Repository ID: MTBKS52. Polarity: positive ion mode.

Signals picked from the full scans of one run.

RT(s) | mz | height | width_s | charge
928 | 688.615 | 2.4e1 | 4 | -
928 | 686.602 | 2.2e1 | 3 | -
928 | 673.579 | 2.0e1 | 4 | -
928 | 552.508 | 6.9e1 | 3 | -
928 | 511.478 | 2.9e1 | 4 | -
928 | 637.599 | 2.8e1 | 8 | -
928 | 543.167 | 2.8e1 | 3 | -
928 | 506.431 | 2.7e1 | 4 | -
928 | 110.024 | 1.8e1 | 4 | -
929 | 554.523 | 6.1e1 | 16 | -
929 | 508.454 | 4.1e1 | 9 | -
929 | 676.618 | 3.1e1 | 7 | -
929 | 663.617 | 2.8e1 | 7 | -
929 | 584.562 | 2.4e1 | 10 | -
929 | 509.447 | 2.3e1 | 8 | -
929 | 615.526 | 1.9e1 | 3 | -
929 | 510.459 | 5.9e1 | 3 | -
929 | 588.495 | 4.7e1 | 8 | -
929 | 603.512 | 2.9e1 | 2 | -
929 | 700.607 | 2.4e1 | 5 | 1
929 | 544.455 | 2.1e1 | 7 | -
929 | 504.416 | 1.7e1 | 5 | -
929 | 156.989 | 1.5e1 | 6 | -
930 | 496.446 | 4.4e1 | 5 | -
930 | 621.571 | 3.3e1 | 5 | -
930 | 467.251 | 2.3e1 | 4 | -
930 | 665.629 | 2.3e1 | 4 | -
930 | 449.220 | 2.0e1 | 5 | -
930 | 521.450 | 2.0e1 | 9 | -
930 | 649.571 | 3.2e1 | 6 | -
930 | 482.433 | 2.9e1 | 6 | -
930 | 245.870 | 2.7e1 | 5 | -
930 | 535.455 | 2.0e1 | 5 | -
930 | 714.605 | 1.7e1 | 3 | -
930 | 715.124 | 1.7e1 | 9 | -
930 | 495.440 | 1.6e1 | 7 | -
930 | 313.883 | 1.6e1 | 3 | -
931 | 634.568 | 6.1e1 | 9 | -
931 | 548.476 | 5.6e1 | 24 | -
931 | 568.529 | 5.0e1 | 10 | -
931 | 186.974 | 4.3e1 | 7 | -
931 | 546.460 | 4.3e1 | 34 | -
931 | 565.514 | 3.0e1 | 4 | -
931 | 471.310 | 2.4e1 | 3 | -
932 | 522.462 | 5.9e1 | 14 | -
932 | 624.583 | 4.3e1 | 5 | -
932 | 551.488 | 3.5e1 | 15 | -
932 | 686.589 | 3.2e1 | 4 | -
932 | 688.597 | 2.8e1 | 6 | -
932 | 661.592 | 2.6e1 | 5 | -
932 | 684.583 | 2.3e1 | 6 | -
932 | 567.525 | 4.0e1 | 5 | -
932 | 115.969 | 3.7e1 | 10 | -
932 | 676.608 | 3.5e1 | 5 | -
932 | 555.526 | 2.4e1 | 5 | -
933 | 524.479 | 6.3e1 | 23 | -
933 | 614.528 | 3.6e1 | 4 | -
933 | 678.613 | 3.3e1 | 4 | -
933 | 537.472 | 3.1e1 | 4 | -
933 | 677.620 | 2.3e1 | 8 | -
933 | 650.601 | 4.8e1 | 10 | -
933 | 534.457 | 4.1e1 | 5 | -
933 | 594.237 | 3.5e1 | 6 | -
933 | 647.581 | 3.0e1 | 6 | -
933 | 146.977 | 2.2e1 | 2 | -
933 | 513.478 | 2.0e1 | 4 | -
933 | 314.254 | 1.8e1 | 7 | -
934 | 576.498 | 6.8e1 | 26 | -
934 | 548.471 | 5.7e1 | 4 | -
934 | 593.231 | 5.6e1 | 6 | -
934 | 672.580 | 3.1e1 | 5 | -
934 | 518.433 | 2.4e1 | 4 | -
934 | 598.450 | 2.4e1 | 3 | -
934 | 482.452 | 2.1e1 | 7 | -
934 | 698.597 | 2.0e1 | 5 | -
935 | 536.473 | 6.9e1 | 4 | -
935 | 534.469 | 5.1e1 | 15 | -
935 | 646.565 | 4.8e1 | 11 | -
935 | 660.587 | 4.8e1 | 13 | -
935 | 510.453 | 4.6e1 | 7 | -
935 | 496.253 | 3.6e1 | 4 | -
935 | 765.412 | 2.7e1 | 11 | -
935 | 114.015 | 1.6e1 | 3 | -
935 | 590.525 | 6.4e1 | 6 | -
935 | 632.560 | 5.4e1 | 12 | -
935 | 560.470 | 5.0e1 | 12 | -
935 | 525.474 | 2.9e1 | 4 | -
935 | 589.491 | 2.6e1 | 6 | -
935 | 600.362 | 2.3e1 | 4 | -
935 | 619.383 | 1.7e1 | 4 | -
935 | 740.636 | 1.6e1 | 4 | -
936 | 622.576 | 6.4e1 | 19 | -
936 | 618.543 | 6.3e1 | 18 | 1
936 | 526.490 | 5.9e1 | 24 | -
936 | 182.956 | 4.9e1 | 4 | -
936 | 610.582 | 4.7e1 | 8 | -
936 | 617.368 | 4.5e1 | 5 | -
936 | 690.621 | 3.6e1 | 5 | -
936 | 593.536 | 3.5e1 | 9 | -
936 | 101.012 | 2.6e1 | 11 | -
